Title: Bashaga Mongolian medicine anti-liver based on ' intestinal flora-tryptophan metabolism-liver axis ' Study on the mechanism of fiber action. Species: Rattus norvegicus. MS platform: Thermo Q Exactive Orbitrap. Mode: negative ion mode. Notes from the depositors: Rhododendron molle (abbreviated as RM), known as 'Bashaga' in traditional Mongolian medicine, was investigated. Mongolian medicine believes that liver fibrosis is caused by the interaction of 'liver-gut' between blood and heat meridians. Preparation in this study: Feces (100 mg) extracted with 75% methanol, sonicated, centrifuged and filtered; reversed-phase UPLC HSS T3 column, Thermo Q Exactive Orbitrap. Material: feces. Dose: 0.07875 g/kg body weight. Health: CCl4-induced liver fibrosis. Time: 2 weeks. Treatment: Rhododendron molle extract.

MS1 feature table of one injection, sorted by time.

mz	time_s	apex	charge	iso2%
277.984	141	5.5e4	-	-
198.993	141	5.3e4	-	-
217.996	141	5.2e4	-	-
304.984	141	5.1e4	-	-
242.933	141	5.0e4	-	-
295.982	141	4.7e4	-	-
276.031	141	4.6e4	-	-
278.910	141	4.5e4	-	-
172.006	141	4.5e4	-	-
289.927	141	3.9e4	-	-
106.942	141	3.8e4	-	-
205.967	141	3.8e4	-	-
332.924	141	3.7e4	-	-
260.007	141	3.5e4	-	-
161.893	141	3.5e4	-	-
276.913	141	3.4e4	-	-
299.978	141	3.3e4	-	-
116.070	141	3.3e4	-	-
280.992	141	3.2e4	-	-
198.853	143	5.3e4	-	-
153.899	143	4.8e4	-	-
160.892	143	4.2e4	-	-
391.960	143	4.1e4	-	-
120.898	143	3.4e4	-	-
503.162	143	3.1e4	-	-
303.005	143	3.0e4	-	-
158.892	143	2.7e4	-	-
312.957	143	2.6e4	-	-
182.045	145	3.7e4	-	-
333.131	145	3.2e4	-	-
176.825	145	2.8e4	-	-
243.062	147	4.9e5	1	-
202.029	147	4.4e5	-	-
230.971	147	3.0e5	-	-
236.023	147	2.5e5	-	-
145.013	147	1.9e5	-	-
288.120	147	1.6e5	-	-
218.103	147	1.6e5	-	-
184.072	147	1.5e5	-	-
198.088	147	1.4e5	-	-
254.070	147	1.4e5	-	-
245.078	147	1.4e5	-	-
187.108	147	1.3e5	-	-
131.045	147	1.3e5	-	-
140.082	147	1.2e5	-	-
187.072	147	1.1e5	-	-
233.972	147	9.9e4	-	-
275.969	147	9.7e4	-	-
209.012	147	9.5e4	-	-
225.091	147	9.4e4	-	-
150.041	147	9.0e4	-	-
306.113	147	8.3e4	-	-
217.119	147	8.0e4	-	-
261.004	147	8.0e4	-	-
174.828	147	7.7e4	-	-
208.028	147	7.2e4	-	-
139.050	147	6.7e4	-	-
266.071	147	6.7e4	-	-
204.087	147	6.3e4	-	-
163.060	147	6.0e4	-	-
473.151	147	5.7e4	-	-
312.055	147	5.4e4	-	-
264.145	147	5.4e4	-	-
228.099	147	5.3e4	-	-
283.998	147	5.2e4	-	-
200.997	147	5.0e4	-	-
101.023	147	4.9e4	-	-
309.040	147	4.8e4	-	-
229.963	147	4.7e4	-	-
178.017	147	4.7e4	-	-
388.046	147	4.5e4	-	-
231.098	147	4.3e4	-	-
215.115	147	4.1e4	-	-
499.105	147	4.1e4	-	-
195.033	147	3.6e4	-	-
268.050	147	3.6e4	-	-
351.116	147	3.6e4	-	-
250.003	147	3.5e4	-	-
254.034	147	3.1e4	-	-
165.022	147	2.8e4	-	-
251.077	149	1.8e5	-	-
171.946	149	8.6e4	-	-
635.204	149	7.5e4	-	-
262.130	149	7.4e4	-	-
153.030	149	6.1e4	-	-
305.136	149	5.6e4	-	-
188.948	149	5.4e4	-	-
172.097	149	5.2e4	-	-
313.033	149	5.0e4	-	-
213.888	149	3.6e4	-	-
681.208	149	3.6e4	-	-
204.993	149	3.3e4	-	-
261.146	149	3.2e4	-	-
145.923	149	3.2e4	-	-
127.014	149	2.9e4	-	-
218.982	151	9.1e4	-	-
205.028	151	7.8e4	-	-
280.104	154	9.8e4	-	-
275.125	154	9.4e4	-	-
274.120	154	2.9e4	-	-
122.024	156	3.3e5	-	-
174.040	156	1.2e5	-	-
221.950	156	1.0e5	-	-
148.043	156	9.2e4	-	-
293.974	156	8.1e4	-	-
132.065	156	6.6e4	-	-
143.045	156	6.4e4	-	-
251.982	156	4.8e4	-	-
240.923	156	4.0e4	-	-
256.004	156	3.7e4	-	-
303.936	156	3.5e4	-	-
278.001	156	3.3e4	-	-
292.966	156	3.3e4	-	-
137.035	158	2.1e5	-	-
272.089	158	1.4e5	-	-
175.072	158	8.9e4	-	-
242.887	158	8.0e4	-	-
159.893	158	4.4e4	-	-
511.178	158	4.0e4	-	-
284.957	158	3.9e4	-	-
292.895	158	3.8e4	-	-
205.935	158	2.8e4	-	-
312.953	158	2.8e4	-	-
207.931	160	5.3e5	-	-
161.913	160	2.7e5	-	-
259.878	160	2.0e5	-	-
261.851	160	1.9e5	-	-
276.868	160	1.9e5	-	-
252.916	160	1.8e5	-	-
155.865	160	1.3e5	-	-
146.922	160	1.1e5	-	-
352.854	160	1.1e5	-	-
204.956	160	1.0e5	-	-
216.880	160	9.6e4	-	-
278.853	160	7.6e4	-	-
261.875	160	7.5e4	-	-
269.907	160	6.3e4	-	-
278.841	160	6.2e4	-	-
162.893	160	5.8e4	-	-
258.902	160	5.8e4	-	-
132.899	160	5.4e4	-	-
188.912	160	5.1e4	-	-
148.918	160	4.8e4	-	-
259.835	160	4.3e4	-	-
137.891	160	3.9e4	-	-
173.870	160	3.5e4	-	-
227.894	160	3.2e4	-	-
178.948	160	3.0e4	-	-
220.873	160	3.0e4	-	-
262.851	160	3.0e4	-	-
197.906	160	3.0e4	-	-
123.008	160	2.6e4	-	-
144.922	162	3.2e5	-	-
100.932	162	1.7e5	-	-
145.930	162	1.2e5	-	-
129.935	162	7.3e4	-	-
233.930	162	6.0e4	-	-
843.261	162	5.0e4	-	-
117.918	162	4.8e4	-	-
417.743	164	1.3e5	3	-
747.268	164	1.2e5	-	-
132.922	164	9.8e4	-	-
797.257	164	8.6e4	-	-
113.925	164	5.7e4	-	-
133.049	164	5.4e4	-	-
290.088	166	5.7e5	-	-
172.061	166	5.4e5	-	-
198.040	166	4.3e5	-	-
457.120	166	4.1e5	1	-
883.296	166	4.0e5	-	-
250.951	166	4.0e5	-	-
307.097	166	3.4e5	-	-
202.119	166	2.9e5	-	-
232.082	166	2.8e5	-	-
236.023	166	2.7e5	-	-
147.029	166	2.7e5	-	-
326.091	166	2.6e5	-	-
257.971	166	2.4e5	-	-
268.997	166	2.4e5	-	-
216.098	166	2.3e5	-	-
198.088	166	2.1e5	-	-
495.184	166	2.0e5	-	-
154.050	166	1.9e5	-	-
320.099	166	1.8e5	-	-
259.987	166	1.8e5	-	-
222.044	166	1.7e5	-	-
320.045	166	1.7e5	-	-
291.018	166	1.7e5	-	-
301.104	166	1.7e5	-	-
359.066	166	1.5e5	-	-
179.001	166	1.5e5	-	-
260.114	166	1.5e5	-	-
228.099	166	1.4e5	-	-
171.910	166	1.3e5	-	-
313.141	166	1.3e5	-	-
270.110	166	1.3e5	-	-
277.039	166	1.3e5	-	-
258.109	166	1.3e5	-	-
227.023	166	1.2e5	-	-
152.034	166	1.2e5	-	-
217.017	166	1.1e5	-	-
335.092	166	1.1e5	-	-
294.120	166	1.1e5	-	-
238.072	166	1.1e5	-	-
209.012	166	9.8e4	-	-
216.051	166	9.5e4	-	-
266.078	166	9.3e4	-	-
201.051	166	9.3e4	-	-
195.033	166	8.9e4	-	-
337.071	166	8.7e4	-	-
361.126	166	8.6e4	-	-
207.033	166	8.2e4	-	-
296.081	166	8.1e4	-	-
542.184	166	7.6e4	-	-
358.162	166	7.6e4	-	-
305.081	166	7.5e4	-	-
242.114	166	7.0e4	-	-
243.135	166	7.0e4	-	-
500.210	166	6.9e4	-	-
273.146	166	6.5e4	-	-
116.034	166	6.5e4	-	-
229.119	166	6.3e4	-	-
399.115	166	6.1e4	-	-
233.066	166	6.0e4	-	-
190.072	166	5.9e4	-	-
245.078	166	5.6e4	-	-
314.136	166	5.4e4	-	-
280.050	166	5.3e4	-	-
246.135	166	5.2e4	-	-
328.151	166	5.1e4	-	-
185.056	166	4.8e4	-	-
341.136	166	3.7e4	-	-
142.050	168	5.3e5	-	-
392.029	168	5.1e5	-	-
227.067	168	4.9e5	-	-
202.072	168	3.7e5	1	-
204.981	168	3.5e5	-	-
274.093	168	2.7e5	-	-
355.099	168	2.3e5	-	-
325.997	168	2.2e5	-	-
287.982	168	2.1e5	-	-
307.050	168	2.1e5	-	-
200.056	168	1.9e5	-	-
234.098	168	1.8e5	-	-
224.092	168	1.6e5	-	-
173.092	168	1.5e5	-	-
234.008	168	1.5e5	-	-
289.141	168	1.4e5	-	-
321.029	168	1.4e5	-	-
194.082	168	1.4e5	-	-
281.034	168	1.4e5	-	-
170.045	168	1.3e5	-	-
223.028	168	1.3e5	-	-
302.136	168	1.3e5	-	-
203.056	168	1.2e5	-	-
253.039	168	1.2e5	-	-
240.099	168	1.2e5	-	-
144.066	168	1.0e5	-	-
260.078	168	1.0e5	-	-
271.130	168	9.0e4	-	-
191.019	168	8.7e4	-	-
130.050	168	8.6e4	-	-
284.125	168	8.5e4	-	-
262.093	168	8.2e4	-	-
321.076	168	8.2e4	-	-
287.125	168	7.6e4	-	-
333.029	168	7.4e4	-	-
308.045	168	7.1e4	-	-
290.034	168	7.0e4	-	-
256.083	168	6.2e4	-	-
300.055	168	5.9e4	-	-
596.231	168	5.9e4	-	-
347.146	168	5.3e4	-	-
298.105	168	5.0e4	-	-
272.126	168	5.0e4	-	-
199.072	168	4.7e4	-	-
322.060	168	4.7e4	-	-
197.056	168	3.4e4	-	-
261.044	170	4.4e5	-	-
245.114	170	4.1e5	-	-
117.018	170	3.0e5	-	-
379.107	170	3.0e5	-	-
259.130	170	2.8e5	-	-
230.067	170	2.5e5	-	-
120.044	170	2.4e5	-	-
204.087	170	2.1e5	-	-
248.023	170	2.0e5	-	-
250.039	170	1.9e5	-	-
266.090	170	1.8e5	-	-
278.034	170	1.6e5	-	-
136.039	170	1.5e5	-	-
273.073	170	1.5e5	-	-
230.012	170	1.4e5	-	-
279.018	170	1.4e5	-	-
239.060	170	1.4e5	-	-
295.049	170	1.4e5	-	-
248.114	170	1.4e5	-	-
285.109	170	1.4e5	-	-
495.168	170	1.4e5	-	-
340.151	170	1.4e5	-	-
272.078	170	1.2e5	-	-
218.067	170	1.2e5	-	-
221.012	170	1.2e5	-	-
275.010	170	1.2e5	-	-
267.055	170	1.2e5	-	-
210.088	170	1.2e5	-	-
237.044	170	1.2e5	-	-
209.049	170	1.1e5	-	-
672.308	170	1.1e5	-	-
415.172	170	1.1e5	-	-
276.055	170	1.1e5	-	-
278.125	170	1.1e5	-	-
215.103	170	1.1e5	-	-
257.114	170	1.0e5	-	-
275.079	170	1.0e5	-	-
247.082	170	1.0e5	-	-
235.028	170	9.8e4	-	-
265.039	170	9.7e4	-	-
686.323	170	9.5e4	-	-
319.097	170	9.5e4	-	-
255.135	170	9.2e4	-	-
234.044	170	9.2e4	-	-
515.125	170	9.0e4	-	-
244.083	170	8.8e4	-	-
290.046	170	8.8e4	-	-
205.071	170	8.4e4	-	-
186.040	170	8.1e4	-	-
213.009	170	8.0e4	-	-
240.088	170	8.0e4	-	-
237.099	170	7.9e4	-	-
293.008	170	7.8e4	-	-
249.098	170	7.3e4	-	-
294.066	170	7.3e4	-	-
175.006	170	7.2e4	-	-
243.098	170	7.2e4	-	-
259.094	170	6.8e4	-	-
208.061	170	6.8e4	-	-
283.050	170	6.8e4	-	-
257.078	170	6.7e4	-	-
263.023	170	6.5e4	-	-
202.017	170	6.5e4	-	-
283.130	170	6.4e4	-	-
164.034	170	6.4e4	-	-
281.114	170	6.3e4	-	-
297.146	170	6.2e4	-	-
326.136	170	6.2e4	-	-
224.056	170	6.0e4	-	-
309.065	170	6.0e4	-	-
292.050	170	6.0e4	-	-
204.033	170	5.9e4	-	-
278.018	170	5.9e4	-	-
210.077	170	5.8e4	-	-
293.034	170	5.7e4	-	-
258.062	170	5.6e4	-	-
308.135	170	5.4e4	-	-
253.083	170	5.2e4	-	-
342.167	170	5.1e4	-	-
185.045	170	5.0e4	-	-
317.136	170	4.9e4	-	-
351.156	170	4.9e4	-	-
226.119	170	4.8e4	-	-
221.067	170	4.7e4	-	-
301.141	170	4.1e4	-	-
275.071	170	3.7e4	-	-
291.055	172	5.0e5	-	-
186.076	172	4.2e5	-	-
281.971	172	3.1e5	-	-
174.076	172	2.5e5	-	-
220.028	172	2.5e5	-	-
262.039	172	2.5e5	-	-
245.012	172	1.9e5	-	-
303.120	172	1.9e5	-	-
214.072	172	1.8e5	-	-
191.092	172	1.6e5	-	-
264.055	172	1.5e5	-	-
291.996	172	1.5e5	-	-
130.086	172	1.3e5	-	-
273.109	172	1.2e5	-	-
321.156	172	1.1e5	-	-
339.068	172	1.1e5	-	-
417.097	172	1.1e5	-	-
289.086	172	1.0e5	-	-
255.099	172	9.5e4	-	-
279.055	172	9.3e4	-	-
215.056	172	7.8e4	-	-
305.034	172	7.5e4	-	-
205.017	172	7.4e4	-	-
335.044	172	7.1e4	-	-
335.081	172	5.7e4	-	-
306.065	172	5.6e4	-	-
212.104	172	5.5e4	-	-
328.053	172	5.4e4	-	-
327.156	172	4.6e4	-	-
274.040	172	3.7e4	-	-
159.029	172	3.3e4	-	-
214.017	174	2.6e5	-	-
233.012	174	1.7e5	-	-
138.019	174	1.5e5	-	-
235.119	174	1.3e5	-	-
288.055	174	1.1e5	-	-
